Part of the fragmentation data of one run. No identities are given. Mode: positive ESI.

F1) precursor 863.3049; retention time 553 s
135.006,15
197.001,17
242.283,94
243.282,12
245.086,10
282.945,12
338.838,10
356.955,11
358.156,12
412.912,10
415.975,12
417.856,15
420.852,12
486.936,14
521.266,19
538.911,11
591.855,12
622.028,100
623.028,25
624.039,11
632.829,12
639.984,11
644.007,10
749.841,10
772.252,14
776.239,13
786.827,14
830.865,13

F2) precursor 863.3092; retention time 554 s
158.967,9
242.283,67
243.286,25
373.041,12
376.888,7
376.984,10
383.909,8
408.922,8
506.805,8
534.504,7
580.973,8
596.863,11
622.029,100
623.037,22
641.581,12
680.132,9
686.704,8
688.671,9
688.859,8
717.872,8
747.483,8
770.754,9
770.992,8
782.974,11
796.032,10
802.694,13
814.772,9
827.707,8

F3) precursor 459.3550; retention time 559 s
198.966,4
214.913,4
258.990,4
267.869,5
276.829,4
281.130,5
299.111,5
312.978,5
313.179,6
313.788,6
315.175,4
322.943,4
330.920,9
334.310,4
343.831,6
370.367,4
371.114,4
377.951,5
386.476,5
387.028,5
399.002,5
406.491,6
415.163,4
426.830,7
451.721,5
456.270,7
456.769,6
457.277,100

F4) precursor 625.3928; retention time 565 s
226.967,3
247.928,5
252.981,3
265.951,3
267.941,4
289.944,4
290.008,3
331.952,5
333.953,3
351.959,5
352.827,3
393.967,9
413.977,9
414.990,3
415.973,5
433.980,3
475.985,4
477.988,8
478.989,4
540.006,8
541.012,7
558.017,5
606.612,3
621.944,4
622.026,100
622.670,3
623.031,31
625.392,10

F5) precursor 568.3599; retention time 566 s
146.085,8
175.952,5
212.165,7
235.134,9
267.088,8
290.985,6
294.240,100
295.245,18
296.244,14
299.114,7
325.207,7
362.921,6
370.156,9
387.016,7
397.909,7
405.399,10
463.059,8
481.916,6
483.871,7
486.870,6
489.134,7
492.922,6
501.108,8
507.499,10
520.017,8
526.815,8
566.496,7
568.359,23

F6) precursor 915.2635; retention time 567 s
136.006,10
173.076,11
283.997,8
289.209,10
294.238,100
295.243,37
295.936,7
296.243,10
416.827,11
487.168,7
506.245,9
555.930,7
573.337,7
577.362,7
619.924,7
620.766,9
624.446,6
644.008,30
645.007,19
645.827,10
762.005,7
766.891,7
809.010,7
818.821,11
835.006,9
841.835,7
842.060,8
913.071,12

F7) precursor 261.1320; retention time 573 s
128.985,7
131.003,6
135.005,7
174.990,6
197.977,8
200.931,6
203.140,8
208.933,6
214.922,8
219.173,9
220.983,11
229.125,8
238.039,9
238.937,6
240.123,6
242.162,11
259.092,7
259.277,21
259.298,16
261.130,100

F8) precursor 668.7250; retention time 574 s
123.116,10
196.110,11
240.863,8
243.123,10
272.133,8
298.998,7
325.209,10
326.069,7
333.249,8
365.136,100
366.137,16
376.420,9
453.847,8
459.772,8
488.830,8
493.886,8
517.049,9
586.999,8
606.837,8
607.921,10
624.700,8
624.993,9
625.376,9
626.103,10
627.020,11
666.458,8
667.047,9
668.724,20

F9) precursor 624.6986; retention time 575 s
206.976,2
365.139,2
477.985,5
540.005,12
541.008,2
542.009,2
558.016,7
622.029,100
623.031,20
624.695,6

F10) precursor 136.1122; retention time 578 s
120.081,18
121.087,32
121.112,9
121.145,4
122.091,21
132.937,5
134.098,5
136.110,100

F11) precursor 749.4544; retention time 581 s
102.066,11
131.069,10
209.106,10
265.169,12
291.230,10
313.037,10
317.259,13
365.132,19
366.135,18
398.250,9
406.294,12
408.945,9
410.327,10
416.941,10
485.303,12
510.301,9
552.421,11
590.181,9
603.019,10
619.428,10
678.871,10
683.916,10
694.973,10
699.466,10
712.878,11
746.476,10
746.972,11
749.449,100

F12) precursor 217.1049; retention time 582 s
104.951,5
121.099,10
128.988,10
142.985,12
152.950,10
157.096,5
197.216,6
209.091,8
217.104,100

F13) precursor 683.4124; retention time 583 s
133.086,20
197.129,14
209.115,15
221.137,17
263.144,16
265.166,17
337.107,14
341.207,49
342.199,16
365.135,65
394.334,18
397.247,15
406.322,16
418.882,14
436.726,18
457.343,19
472.296,20
529.844,16
542.990,17
560.228,21
569.546,14
618.894,17
620.360,14
640.064,16
647.341,17
681.427,15
681.897,17
683.406,100

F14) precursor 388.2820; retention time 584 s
129.090,7
161.985,9
167.990,13
173.057,6
183.964,11
193.165,12
194.048,6
196.978,10
215.161,9
270.933,9
274.944,10
289.067,6
303.911,7
327.202,7
327.231,5
330.135,10
343.842,11
345.246,8
346.719,7
349.184,6
350.864,8
354.092,11
354.122,7
357.440,10
365.755,8
371.218,8
373.334,8
388.280,100

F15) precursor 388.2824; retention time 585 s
208.175,9
208.945,9
234.933,11
248.980,7
257.260,6
291.944,12
304.172,11
308.977,6
317.061,7
322.921,9
322.988,11
325.821,13
328.319,7
340.918,6
342.088,10
346.056,13
349.181,15
365.028,7
368.921,9
381.861,5
386.233,8
386.343,13
388.283,100

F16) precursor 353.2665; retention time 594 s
123.116,4
124.996,4
135.006,7
179.139,5
180.070,6
203.986,4
242.920,5
263.968,5
265.010,4
267.941,4
277.206,4
278.052,6
283.159,4
285.058,5
291.937,4
293.210,5
298.822,4
298.984,7
310.308,5
313.214,6
321.096,5
334.307,4
335.297,8
336.301,9
340.209,4
349.095,6
351.251,5
353.264,100

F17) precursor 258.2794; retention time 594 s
103.077,13
136.071,13
146.994,8
175.108,12
187.146,12
196.903,11
196.975,11
214.925,13
214.954,12
221.866,7
223.166,12
238.986,15
241.955,9
256.258,7
256.299,10
258.279,100

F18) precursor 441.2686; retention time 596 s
133.084,15
136.918,11
146.087,17
149.135,15
172.132,13
198.983,12
203.035,12
227.126,20
252.933,11
262.870,13
270.972,14
315.172,16
332.065,17
366.371,12
378.721,15
379.081,11
392.938,12
397.060,14
399.013,15
399.169,12
402.883,14
407.133,15
418.031,11
424.259,16
439.166,11
439.420,16
439.504,12
441.263,100

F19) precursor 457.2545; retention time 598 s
95.027,11
96.080,11
139.137,11
150.083,13
161.970,14
164.101,14
178.121,11
179.041,15
192.133,20
193.012,13
206.145,10
216.058,13
221.173,46
237.163,15
253.171,10
261.075,12
264.265,12
284.349,11
285.136,31
286.138,27
310.988,11
339.890,11
392.303,12
397.837,11
414.202,12
423.481,11
453.105,14
457.252,100

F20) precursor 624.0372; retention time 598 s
248.985,3
289.944,4
311.948,3
329.956,3
331.953,4
351.961,3
353.956,2
393.968,7
413.977,6
415.968,3
435.984,2
475.991,5
477.989,8
540.005,13
541.007,3
558.014,5
559.023,2
622.029,100

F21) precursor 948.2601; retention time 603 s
107.967,7
270.976,6
278.885,7
298.994,7
323.275,6
325.209,12
326.217,7
327.228,100
327.994,6
328.045,8
328.233,41
329.242,6
346.930,7
376.795,7
389.282,6
428.892,7
432.833,6
478.980,8
559.846,7
569.797,9
644.007,12
651.809,8
660.956,9
673.154,6
832.293,7
846.258,8
866.918,6
872.882,7

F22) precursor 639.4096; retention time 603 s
141.066,2
185.072,2
224.849,2
232.102,2
243.113,2
273.149,2
287.145,2
302.920,2
309.190,2
327.229,5
339.186,3
353.197,2
355.152,2
366.920,2
369.246,2
374.893,2
374.943,2
375.201,2
406.851,2
439.817,2
513.295,2
515.412,2
523.923,2
553.292,4
555.292,2
572.961,2
637.258,2
639.407,100

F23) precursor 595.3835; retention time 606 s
96.058,2
127.036,2
155.066,1
155.104,2
171.060,3
173.042,2
184.115,2
189.043,1
214.120,2
218.082,2
222.147,2
243.121,2
244.124,2
271.189,2
291.132,2
296.974,2
301.215,2
309.187,1
324.859,1
439.141,2
458.940,2
469.234,2
475.263,1
509.284,2
510.369,2
537.697,1
555.832,2
595.382,100

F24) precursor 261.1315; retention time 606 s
98.959,8
101.949,8
105.130,5
107.082,6
165.162,13
176.980,7
177.919,8
180.902,7
184.893,7
186.934,7
203.140,9
236.081,6
236.253,11
236.947,6
236.987,5
238.098,7
239.002,10
241.154,10
246.109,7
259.224,3
259.278,21
261.130,100

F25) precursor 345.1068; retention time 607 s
156.137,12
165.863,8
166.967,11
174.182,10
184.937,10
200.147,12
207.816,8
214.992,9
221.143,12
221.875,11
241.194,9
247.068,10
249.933,8
259.025,14
289.091,11
292.689,9
299.232,8
300.210,8
302.165,8
302.896,8
310.904,12
327.227,10
331.264,8
342.364,8
343.228,14
343.271,8
343.370,12
345.105,100

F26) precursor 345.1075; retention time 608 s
105.035,6
117.071,6
119.091,5
156.136,22
158.970,5
163.079,4
164.089,4
170.870,5
193.007,4
200.866,4
206.936,4
222.842,6
223.949,3
230.054,4
230.244,6
233.097,3
241.937,6
245.123,3
259.195,4
276.968,3
278.155,3
279.970,3
306.146,4
317.192,4
325.216,5
338.992,4
343.222,5
345.105,100

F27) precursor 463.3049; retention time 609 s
125.997,3
142.056,3
146.977,2
156.072,2
173.081,3
184.066,3
186.080,3
186.918,2
188.057,3
200.097,4
216.093,3
259.070,3
261.896,3
287.186,2
337.161,3
377.193,5
378.102,3
378.196,3
392.213,3
398.052,4
398.195,2
398.835,3
407.085,2
415.196,3
418.426,2
461.284,2
461.434,2
463.301,100

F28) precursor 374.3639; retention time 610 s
118.088,10
149.130,10
174.916,8
175.032,6
199.933,10
232.927,6
249.247,10
250.121,7
269.935,8
285.946,7
302.217,7
309.985,10
310.936,6
311.030,8
313.006,10
313.122,9
314.222,7
321.981,8
326.029,11
326.338,36
327.331,14
328.954,9
350.167,8
354.326,9
356.354,10
371.966,7
372.344,7
374.361,100

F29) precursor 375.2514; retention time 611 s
107.963,5
135.005,5
197.129,8
202.890,4
236.960,5
249.099,4
250.109,7
267.270,5
269.105,4
279.873,5
286.946,4
291.162,4
291.916,6
310.999,6
316.194,5
326.334,24
327.342,5
327.915,4
332.218,5
354.219,7
355.336,6
355.892,5
356.350,5
357.245,7
361.073,4
373.064,5
373.384,7
375.249,100

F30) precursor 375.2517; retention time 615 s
97.099,8
127.031,8
148.994,8
149.135,8
163.000,12
172.119,10
180.929,8
180.974,7
200.173,8
206.893,9
237.966,14
242.823,8
249.920,12
250.102,6
254.922,7
260.909,5
294.903,9
312.323,9
313.210,13
317.047,8
323.164,7
326.335,14
353.014,8
375.250,100

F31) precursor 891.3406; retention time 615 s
145.932,11
268.068,12
270.313,39
271.319,24
274.878,12
290.986,10
330.859,11
397.326,8
472.145,8
539.993,9
541.020,8
558.006,11
575.045,9
577.745,9
622.027,100
622.099,10
623.029,25
630.804,9
641.878,11
654.745,9
699.830,10
735.124,8
768.375,9
777.860,8
787.202,14
789.750,9
805.273,9
842.049,11

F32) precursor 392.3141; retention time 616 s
130.998,9
134.996,11
136.006,8
139.019,12
149.030,10
150.026,9
158.930,10
160.925,9
184.080,11
224.211,8
259.996,8
290.982,10
299.063,10
323.036,10
326.209,10
330.009,12
337.992,12
340.008,12
347.862,9
349.010,8
352.106,7
352.883,9
365.960,9
371.157,11
371.260,9
377.290,9
390.301,10
392.312,100

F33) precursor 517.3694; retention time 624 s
213.849,10
216.902,13
250.175,13
269.958,15
285.014,12
288.181,9
300.165,18
302.847,11
305.245,10
311.132,9
320.031,14
329.239,13
335.130,9
339.039,10
363.854,10
377.792,11
385.170,12
386.734,13
411.126,11
445.789,9
446.003,14
456.539,14
468.872,10
475.276,12
476.918,9
496.867,13
515.403,9
517.369,100

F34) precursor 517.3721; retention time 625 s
134.996,11
158.962,8
173.076,8
199.065,12
262.925,10
267.892,10
289.182,8
306.948,12
311.877,9
324.217,8
371.164,9
380.917,9
385.912,9
408.017,12
417.885,8
420.419,9
427.405,9
432.196,9
435.898,9
438.141,8
446.827,8
451.230,8
474.222,10
474.404,9
479.028,8
492.052,13
515.403,9
517.372,100

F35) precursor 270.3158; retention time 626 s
106.073,10
114.923,9
134.999,8
145.099,7
149.059,10
158.960,6
168.088,7
169.995,11
171.081,6
173.125,7
175.113,10
179.004,7
180.910,6
199.151,7
209.264,4
223.904,6
226.934,5
235.211,5
247.901,8
253.190,6
268.218,7
270.315,100

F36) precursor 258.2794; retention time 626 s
140.922,9
173.136,11
173.159,15
180.947,10
184.947,16
192.993,11
215.135,14
235.904,11
254.887,11
256.265,10
258.280,100

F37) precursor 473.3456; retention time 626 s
149.059,14
173.076,10
178.076,12
191.988,11
220.108,9
264.152,10
291.318,11
299.173,9
300.148,9
306.012,12
306.913,8
328.232,13
359.906,7
389.082,13
391.114,12
402.907,10
405.304,9
410.412,9
410.924,8
411.485,11
416.803,6
426.821,10
430.798,8
430.831,7
437.312,11
450.242,7
471.440,8
473.345,100

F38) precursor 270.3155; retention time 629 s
129.110,4
130.934,10
135.001,7
146.960,9
151.928,10
153.966,6
158.960,8
160.989,7
169.080,7
198.992,7
205.016,6
210.989,5
215.167,5
217.192,7
225.162,8
233.073,7
234.159,9
251.095,8
254.293,6
265.014,6
265.124,6
267.264,8
268.104,5
270.316,100

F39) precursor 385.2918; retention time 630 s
107.965,7
123.012,7
154.936,7
158.925,7
166.168,10
171.962,10
188.130,10
202.120,16
216.137,14
251.916,7
256.271,8
273.031,8
301.892,9
309.866,6
322.835,7
325.212,7
327.226,33
329.929,8
332.211,7
335.166,11
337.930,6
341.834,11
344.234,9
351.028,9
373.984,6
383.251,6
383.341,10
385.294,100

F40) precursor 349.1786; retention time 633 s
148.897,8
157.086,8
184.069,10
202.075,6
206.907,5
211.030,8
217.850,6
223.874,7
250.720,5
253.941,11
262.254,6
269.837,6
275.902,7
295.084,11
297.177,9
303.100,7
307.206,6
309.194,11
346.760,10
347.253,6
349.181,100

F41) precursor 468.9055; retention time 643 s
175.970,6
198.142,6
229.966,5
282.277,13
295.200,7
300.288,6
308.219,7
314.204,6
319.262,58
319.763,15
319.867,5
320.271,6
323.655,6
326.235,22
328.267,16
328.761,9
329.253,7
338.233,19
338.292,5
339.237,10
339.772,6
344.247,10
345.248,8
356.244,26
357.248,12
446.260,7
449.372,5
468.904,100

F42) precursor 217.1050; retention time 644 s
111.976,7
122.942,6
152.029,10
156.087,5
175.976,9
176.972,7
179.806,11
188.109,8
208.140,11
212.995,6
214.033,6
217.104,100

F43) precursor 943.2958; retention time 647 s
239.944,6
322.272,100
323.271,35
324.282,11
327.234,7
346.846,7
370.919,6
434.686,6
491.188,5
497.768,7
534.868,5
557.790,7
636.811,7
644.016,23
645.009,7
649.830,6
669.308,5
763.797,7
768.011,7
773.924,6
775.891,7
805.595,6
849.649,6
862.045,6
867.112,5
877.133,6
905.887,8
940.969,6

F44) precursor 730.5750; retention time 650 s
95.084,12
120.966,8
168.927,11
184.071,14
200.004,11
222.020,10
226.947,12
254.925,11
306.282,9
308.296,10
376.314,100
377.319,30
378.342,11
393.002,8
423.289,9
443.033,10
463.866,9
538.884,10
560.907,8
567.250,15
574.187,9
589.569,25
590.548,12
645.125,9
701.844,10
707.248,10
728.416,9
730.566,11

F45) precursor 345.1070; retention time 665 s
124.998,7
156.137,54
156.187,3
156.889,6
157.138,6
191.024,4
198.019,6
205.890,6
219.875,7
227.177,6
279.914,5
283.203,5
286.316,5
294.688,4
299.167,6
308.991,6
320.979,8
321.178,3
324.210,6
335.163,5
336.162,5
341.253,8
343.211,6
345.106,100

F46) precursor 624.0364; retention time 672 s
269.935,2
311.947,3
351.960,3
393.973,3
455.986,6
456.979,2
457.973,2
475.995,7
477.991,7
478.986,2
540.007,11
558.016,6
622.030,100
624.034,4

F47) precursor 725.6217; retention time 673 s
116.057,8
164.008,7
173.078,9
300.980,7
301.996,6
366.151,6
374.302,100
375.306,42
376.367,7
377.348,7
400.339,10
415.131,6
441.146,6
450.821,8
464.792,6
495.371,8
507.088,9
540.470,6
544.526,8
594.697,6
616.174,6
631.169,7
641.874,6
653.315,6
670.318,7
686.465,7
701.675,7
722.503,6

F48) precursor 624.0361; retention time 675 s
215.000,3
269.999,2
288.925,2
291.933,3
309.948,2
331.956,3
332.957,3
334.926,2
351.956,5
373.959,3
393.970,5
413.973,7
415.970,4
455.988,4
457.983,3
475.992,4
477.991,5
540.006,12
558.011,3
622.028,100
624.032,3

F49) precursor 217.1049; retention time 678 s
91.052,5
91.067,2
150.101,3
175.019,2
175.108,3
195.111,3
200.998,3
214.112,4
217.105,100

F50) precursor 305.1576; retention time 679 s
131.055,11
144.912,10
161.145,8
163.145,10
172.116,13
201.134,10
205.910,11
207.114,8
213.149,8
217.198,10
226.185,12
230.193,12
237.997,6
247.021,8
258.103,8
285.226,7
286.849,7
301.280,7
301.885,7
303.062,6
303.221,10
305.156,100

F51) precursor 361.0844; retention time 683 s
116.053,36
124.012,12
172.114,100
173.118,21
174.113,9
186.920,6
206.930,6
210.958,10
227.051,7
230.072,5
233.152,7
240.953,11
274.849,10
275.896,11
278.281,9
279.082,10
292.951,10
301.080,9
301.166,8
304.196,8
304.967,5
305.183,7
311.877,6
318.889,8
323.194,8
333.253,10
345.220,10
359.256,9

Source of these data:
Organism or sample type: Streptococcus pneumoniae
Mass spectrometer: maXis
Material: biofilm extract
Project: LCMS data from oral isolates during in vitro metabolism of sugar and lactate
